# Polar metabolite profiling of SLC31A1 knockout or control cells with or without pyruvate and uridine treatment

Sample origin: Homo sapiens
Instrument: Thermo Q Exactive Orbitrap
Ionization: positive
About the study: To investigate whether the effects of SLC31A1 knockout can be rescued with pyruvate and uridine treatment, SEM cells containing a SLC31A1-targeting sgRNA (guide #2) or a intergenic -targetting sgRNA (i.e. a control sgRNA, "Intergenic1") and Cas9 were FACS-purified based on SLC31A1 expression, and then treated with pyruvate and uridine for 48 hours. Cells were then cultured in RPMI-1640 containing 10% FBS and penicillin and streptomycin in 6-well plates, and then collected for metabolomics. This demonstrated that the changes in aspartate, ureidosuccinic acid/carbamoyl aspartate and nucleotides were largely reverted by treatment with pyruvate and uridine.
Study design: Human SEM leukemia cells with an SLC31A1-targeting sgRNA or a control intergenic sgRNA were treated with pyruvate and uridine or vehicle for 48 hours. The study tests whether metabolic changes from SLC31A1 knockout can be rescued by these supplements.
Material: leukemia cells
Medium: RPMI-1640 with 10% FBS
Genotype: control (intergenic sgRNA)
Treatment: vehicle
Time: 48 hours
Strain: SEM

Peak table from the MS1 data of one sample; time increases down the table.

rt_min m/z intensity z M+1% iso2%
8.80 72.080 2.6e5 - - -
8.80 249.060 2.2e5 - - -
8.80 276.090 2.1e5 - - -
8.80 312.092 2.0e5 - - -
8.80 218.066 2.0e5 - - -
8.80 255.016 2.0e5 - - -
8.80 430.062 1.7e5 - - -
8.80 276.998 1.6e5 - - -
8.80 289.053 1.5e5 - - -
8.80 258.054 1.5e5 - - -
8.80 176.055 1.4e5 - - -
8.80 373.036 1.2e5 - - -
8.80 562.103 1.1e5 - - -
8.80 233.113 1.1e5 - - -
8.80 316.058 1.0e5 - - -
8.80 237.108 9.3e4 - - -
8.80 485.074 9.3e4 - - -
8.83 199.021 3.5e5 - - -
8.83 288.069 2.9e5 - - -
8.83 206.066 2.4e5 - - -
8.83 270.054 1.9e5 - - -
8.83 436.107 1.0e5 - - -
8.83 127.039 9.9e4 - - -
8.83 350.107 9.9e4 - - -
8.83 126.055 9.4e4 - - -
8.83 318.080 6.5e4 - - -
8.85 98.984 2.6e5 - - -
8.85 95.013 2.4e5 - - -
8.85 273.071 1.9e5 - - -
8.85 128.034 1.8e5 - - -
8.85 87.016 1.5e5 - - -
8.85 363.052 1.4e5 - - -
8.85 598.098 1.1e5 - - -
8.85 370.096 8.7e4 - - -
8.85 308.097 8.4e4 - - -
8.85 398.016 8.4e4 - - -
8.85 378.101 7.9e4 - - -
8.85 351.055 7.3e4 - - -
8.88 486.071 3.8e5 - - -
8.88 97.026 2.5e5 - - -
8.88 248.035 2.2e5 - - -
8.88 584.067 1.4e5 - - -
8.88 205.082 1.3e5 - - -
8.88 693.130 1.2e5 - - -
8.88 396.111 1.2e5 - - -
8.88 379.133 1.1e5 - - -
8.88 243.049 1.1e5 - - -
8.88 633.064 1.1e5 - - -
8.88 101.016 9.7e4 - - -
8.88 373.074 8.4e4 - - -
8.88 391.017 8.1e4 - - -
8.88 421.107 8.0e4 - - -
8.90 695.127 2.2e5 - - -
8.90 442.117 1.3e5 - - -
8.90 460.053 1.1e5 - - -
8.90 159.029 8.9e4 - - -
8.90 246.108 8.6e4 - - -
8.93 370.050 3.0e5 - - -
8.93 339.069 2.4e5 - - -
8.93 531.092 2.3e5 - - -
8.93 85.052 1.8e5 - - -
8.93 130.065 1.6e5 - - -
8.93 178.123 1.3e5 - - -
8.93 197.056 1.2e5 - - -
8.93 113.023 9.4e4 - - -
8.95 375.039 3.1e5 - - -
8.95 428.138 2.6e5 - - -
8.95 507.125 1.0e5 - - -
8.98 414.123 1.7e5 - - -
8.98 112.039 1.7e5 - - -
8.98 789.123 1.4e5 - - -
8.98 365.106 1.1e5 - - -
8.98 417.067 9.3e4 - - -
8.98 269.106 8.6e4 - - -
8.98 447.072 8.1e4 - - -
8.98 377.028 7.7e4 - - -
8.98 75.031 7.6e4 - - -
8.98 165.113 7.0e4 - - -
8.98 156.066 6.7e4 - - -
9.00 158.154 3.6e5 - - -
9.00 363.091 3.1e5 - - -
9.00 144.982 3.1e5 - - -
9.00 539.172 1.4e5 - - -
9.00 381.112 1.4e5 - - -
9.00 327.070 1.2e5 - - -
9.00 200.068 1.1e5 - - -
9.00 420.318 1.1e5 - - -
9.00 172.073 8.6e4 - - -
9.00 73.788 5.9e4 - - -
9.02 73.790 2.5e5 - - -
9.02 130.058 2.1e5 - - -
9.02 102.128 1.9e5 - - -
9.02 848.124 1.8e5 - - -
9.02 686.091 1.7e5 - - -
9.02 132.068 1.2e5 - - -
9.02 233.085 7.9e4 - - -
9.02 132.102 7.8e4 - - -
9.05 416.066 3.4e5 - - -
9.05 492.114 2.0e5 - - -
9.05 301.113 1.7e5 - - -
9.05 190.118 1.5e5 - - -
9.05 225.039 1.2e5 - - -
9.05 130.061 1.1e5 - - -
9.05 416.086 9.4e4 - - -
9.07 74.023 4.0e5 - - -
9.07 245.076 4.0e5 - - -
9.07 123.055 3.9e5 - - -
9.07 157.061 3.7e5 - - -
9.07 155.042 3.7e5 - - -
9.07 134.058 3.2e5 - - -
9.07 457.129 1.7e5 - - -
9.07 410.072 1.0e5 - - -
9.07 309.092 9.8e4 - - -
9.07 235.092 9.7e4 - - -
9.07 115.050 8.6e4 - - -
9.07 146.081 7.8e4 - - -
9.10 88.039 3.3e5 - - -
9.10 543.167 3.1e5 1 22 -
9.10 235.634 1.8e5 - - -
9.10 181.097 1.8e5 - - -
9.10 369.052 1.8e5 - - -
9.10 231.061 1.2e5 - - -
9.10 244.165 9.8e4 - - -
9.10 376.094 9.3e4 - - -
9.10 400.097 9.1e4 - - -
9.10 513.156 8.0e4 - - -
9.10 272.171 7.9e4 - - -
9.10 209.044 7.9e4 - - -
9.10 212.103 5.3e4 - - -
9.12 301.052 2.4e5 - - -
9.12 281.061 2.0e5 - - -
9.12 200.055 1.8e5 - - -
9.12 253.104 1.4e5 - - -
9.12 143.154 1.2e5 - - -
9.12 170.045 1.1e5 - - -
9.12 304.084 8.5e4 - - -
9.12 415.097 8.5e4 - - -
9.12 431.078 8.3e4 - - -
9.12 168.085 7.3e4 - - -
9.12 241.082 6.9e4 - - -
9.12 317.047 5.6e4 - - -
9.12 395.128 5.1e4 - - -
9.15 190.071 3.8e5 - - -
9.15 410.128 2.1e5 - - -
9.15 569.143 2.0e5 - - -
9.15 155.045 1.3e5 - - -
9.15 363.052 1.2e5 - - -
9.15 429.058 1.2e5 - - -
9.15 320.108 1.1e5 - - -
9.15 254.087 1.0e5 - - -
9.15 142.050 1.0e5 - - -
9.15 126.055 9.1e4 - - -
9.15 433.329 9.0e4 - - -
9.15 304.113 8.4e4 - - -
9.15 423.123 7.6e4 - - -
9.15 376.133 7.0e4 - - -
9.15 272.088 6.8e4 - - -
9.15 190.050 6.6e4 - - -
9.17 364.123 3.9e5 - - -
9.17 340.086 2.6e5 - - -
9.17 339.102 2.3e5 - - -
9.17 127.039 1.7e5 - - -
9.17 185.056 1.4e5 - - -
9.17 424.107 1.4e5 - - -
9.17 333.064 1.2e5 - - -
9.17 183.076 1.1e5 - - -
9.17 389.070 9.1e4 - - -
9.17 365.105 8.0e4 - - -
9.17 386.118 7.9e4 - - -
9.17 390.102 7.4e4 - - -
9.17 327.007 7.3e4 - - -
9.17 146.045 7.2e4 - - -
9.17 299.071 5.6e4 - - -
9.17 387.090 5.6e4 - - -
9.17 309.226 5.6e4 - - -
9.17 216.050 5.5e4 - - -
9.17 211.071 5.4e4 - - -
9.17 451.105 5.3e4 - - -
9.20 144.066 2.7e5 - - -
9.20 164.055 1.9e5 - - -
9.20 473.118 1.8e5 - - -
9.20 449.089 1.3e5 - - -
9.20 305.086 1.1e5 - - -
9.20 364.097 1.1e5 - - -
9.20 398.127 1.0e5 - - -
9.20 434.096 9.1e4 - - -
9.20 276.090 8.8e4 - - -
9.20 263.123 7.7e4 - - -
9.20 165.113 7.5e4 - - -
9.22 224.076 3.9e5 - - -
9.22 290.098 3.4e5 - - -
9.22 322.095 1.1e5 - - -
9.22 308.097 9.8e4 - - -
9.22 318.080 9.2e4 - - -
9.22 382.133 9.0e4 - - -
9.22 267.097 8.7e4 - - -
9.22 217.082 8.2e4 - - -
9.22 329.047 6.7e4 - - -
9.22 377.117 6.5e4 - - -
9.22 250.105 5.7e4 - - -
9.25 323.107 2.6e5 - - -
9.25 238.092 2.2e5 - - -
9.25 316.063 1.6e5 - - -
9.25 196.060 1.6e5 - - -
9.25 407.080 1.4e5 - - -
9.25 75.100 7.2e4 - - -
9.25 273.071 5.8e4 - - -
9.27 361.182 3.5e5 - - -
9.27 347.095 2.2e5 - - -
9.27 275.107 7.4e4 - - -
9.27 365.126 7.1e4 - - -
9.30 88.076 3.6e5 - - -
9.30 412.040 1.7e5 - - -
9.30 227.114 1.4e5 - - -
9.30 101.060 1.2e5 - - -
9.30 371.040 1.0e5 - - -
9.30 115.123 8.8e4 - - -
9.30 442.117 8.7e4 - - -
9.30 230.140 8.7e4 - - -
9.30 158.165 8.4e4 - - -
9.30 530.171 8.2e4 - - -
9.32 110.057 3.4e5 - - -
9.32 148.014 2.5e5 - - -
9.32 554.131 1.4e5 - - -
9.32 96.044 1.0e5 - - -
9.32 365.069 1.0e5 - - -
9.32 602.155 8.6e4 - - -
9.32 449.068 8.1e4 - - -
9.32 359.059 7.7e4 - - -
9.32 162.055 7.1e4 - - -
9.32 138.091 5.7e4 - - -
9.35 265.111 3.5e5 - - -
9.35 190.082 1.3e5 - - -
9.35 88.112 1.1e5 - - -
9.35 151.096 1.1e5 - - -
9.35 144.138 9.0e4 - - -
9.35 461.358 8.5e4 - - -
9.35 479.129 7.7e4 - - -
9.35 75.031 7.3e4 - - -
9.37 537.042 3.1e5 - - -
9.37 172.060 2.7e5 - - -
9.37 317.082 2.3e5 - - -
9.37 85.028 2.3e5 - - -
9.37 146.165 1.4e5 - - -
9.37 227.102 1.4e5 - - -
9.37 182.165 1.2e5 - - -
9.37 89.055 1.1e5 - - -
9.37 189.087 1.1e5 - - -
9.37 184.181 9.8e4 - - -
9.37 146.081 7.9e4 - - -
9.39 295.112 3.1e5 - - -
9.39 90.091 1.9e5 - - -
9.39 438.094 1.7e5 - - -
9.39 130.035 1.3e5 - - -
9.39 574.158 9.8e4 - - -
9.39 130.039 9.4e4 - - -
9.39 338.118 9.4e4 - - -
9.39 129.139 8.7e4 - - -
9.39 163.079 8.5e4 - - -
9.42 238.045 2.5e5 - - -
9.42 475.047 1.5e5 - - -
9.44 516.152 2.9e5 - - -
9.44 173.201 2.4e5 - - -
9.44 198.053 2.0e5 - - -
9.47 399.128 4.2e5 - - -
9.47 178.123 1.8e5 - - -
9.47 421.109 1.3e5 - - -
9.47 327.007 1.1e5 - - -
9.49 389.120 3.8e5 - - -
9.52 321.053 2.2e5 - - -
9.52 264.054 1.3e5 - - -
9.54 71.073 4.0e5 - - -
9.54 871.193 3.7e5 - - -
9.54 222.029 3.2e5 - - -
9.54 80.973 3.2e5 - - -
9.54 122.096 2.4e5 - - -
9.54 76.458 1.7e5 - - -
9.54 395.159 1.4e5 - - -
9.54 436.107 1.3e5 - - -
9.54 71.072 8.6e4 - - -
9.57 263.054 2.6e5 - - -
9.57 264.047 2.3e5 - - -
9.57 263.049 2.1e5 - - -
9.57 321.044 2.1e5 - - -
9.57 376.025 1.9e5 - - -
9.59 184.109 2.6e5 - - -
9.59 184.036 2.3e5 - - -
9.62 184.054 3.2e5 - - -
9.62 463.088 2.4e5 - - -
9.62 306.074 2.1e5 - - -
9.62 85.048 1.2e5 - - -
9.64 256.093 2.0e5 - - -
9.64 140.011 1.7e5 - - -
9.64 460.073 1.2e5 - - -
9.64 151.096 8.9e4 - - -
9.67 274.103 1.4e5 - - -
9.67 170.096 1.2e5 - - -
9.67 95.060 9.5e4 - - -
9.67 358.123 7.4e4 - - -
9.69 136.061 3.3e5 - - -
9.69 378.068 1.7e5 - - -
9.69 329.004 8.5e4 - - -
9.72 356.086 1.8e5 - - -
9.72 128.143 1.6e5 - - -
9.72 172.072 1.2e5 - - -
9.72 252.107 7.6e4 - - -
9.74 336.139 1.5e5 - - -
9.74 340.026 1.4e5 - - -
9.74 126.055 9.2e4 - - -
9.74 139.018 5.5e4 - - -
9.76 331.065 9.8e4 - - -
9.76 311.108 9.5e4 - - -
9.76 405.112 7.0e4 - - -
9.76 150.067 4.9e4 - - -
9.79 932.095 3.4e5 1 32 -
9.79 280.102 1.4e5 - - -
9.79 558.163 1.1e5 - - -
9.79 339.069 1.0e5 - - -
9.79 461.358 8.0e4 - - -
9.79 904.104 6.9e4 - - -
9.79 262.092 6.3e4 - - -
9.81 114.091 4.3e5 - - -
9.81 303.081 3.6e5 - - -
9.81 292.113 3.3e5 - - -
9.81 394.104 1.5e5 - - -
9.81 80.973 1.4e5 - - -
9.81 247.166 1.4e5 - - -
9.81 97.027 1.2e5 - - -
9.81 182.165 1.1e5 - - -
9.81 660.041 1.1e5 - - -
9.81 277.055 1.1e5 - - -
9.81 280.136 1.0e5 - - -
9.81 72.044 1.0e5 - - -
9.81 74.023 1.0e5 - - -
9.81 277.102 9.6e4 - - -
9.81 602.155 9.4e4 - - -
9.81 235.056 8.7e4 - - -
9.81 140.126 8.7e4 - - -
9.81 157.134 8.7e4 - - -
9.81 165.113 8.5e4 - - -
9.81 159.186 7.6e4 - - -
9.81 205.191 7.5e4 - - -
9.81 279.090 7.4e4 - - -
9.81 600.049 7.3e4 - - -
9.81 140.034 6.8e4 - - -
9.81 253.067 5.5e4 - - -
9.81 229.199 5.0e4 - - -
9.84 642.029 3.3e5 1 38 -
9.84 877.038 2.1e5 1 33 -
9.84 97.028 1.9e5 - - -
9.84 220.081 1.6e5 - - -
9.84 148.054 1.6e5 - - -
9.84 160.060 1.2e5 - - -
9.84 166.127 1.1e5 - - -
9.84 251.185 1.1e5 - - -
9.84 633.080 1.1e5 - - -
9.84 166.097 9.9e4 - - -
9.84 172.061 9.7e4 - - -
9.84 597.999 9.4e4 - - -
9.84 238.092 9.1e4 - - -
9.84 148.108 6.8e4 - - -
9.84 428.269 6.4e4 - - -
9.84 154.050 6.3e4 - - -
9.84 178.071 6.2e4 - - -
9.84 107.008 6.0e4 - - -
9.84 166.085 5.6e4 - - -
9.84 172.080 5.6e4 - - -
9.86 166.063 3.5e5 - - -
9.86 450.004 2.4e5 - - -
9.86 509.042 2.1e5 - - -
9.86 205.082 1.7e5 - - -
9.86 190.107 1.4e5 - - -
9.86 155.045 1.2e5 - - -
9.86 88.112 8.8e4 - - -
9.86 184.101 8.3e4 - - -
9.86 127.039 6.8e4 - - -
9.86 192.070 6.5e4 - - -
9.86 70.065 5.7e4 - - -
9.86 425.092 5.7e4 - - -
9.89 212.055 3.6e5 - - -
9.89 86.096 1.9e5 - - -
9.89 428.138 1.7e5 - - -
9.89 268.103 1.4e5 - - -
9.89 273.119 1.3e5 - - -
9.89 352.123 1.1e5 - - -
9.89 212.043 1.0e5 - - -
9.89 593.099 9.6e4 - - -
9.89 421.334 9.3e4 - - -
9.89 202.071 9.2e4 - - -
9.89 315.058 8.8e4 - - -
9.89 218.066 8.3e4 - - -
9.89 124.039 7.6e4 - - -
9.89 129.066 7.3e4 - - -
9.89 161.165 7.0e4 - - -
9.89 174.076 6.8e4 - - -
9.89 242.066 6.3e4 - - -
9.89 374.106 6.2e4 - - -
9.89 332.096 5.8e4 - - -
9.89 407.116 5.5e4 - - -
9.89 152.070 4.2e4 - - -
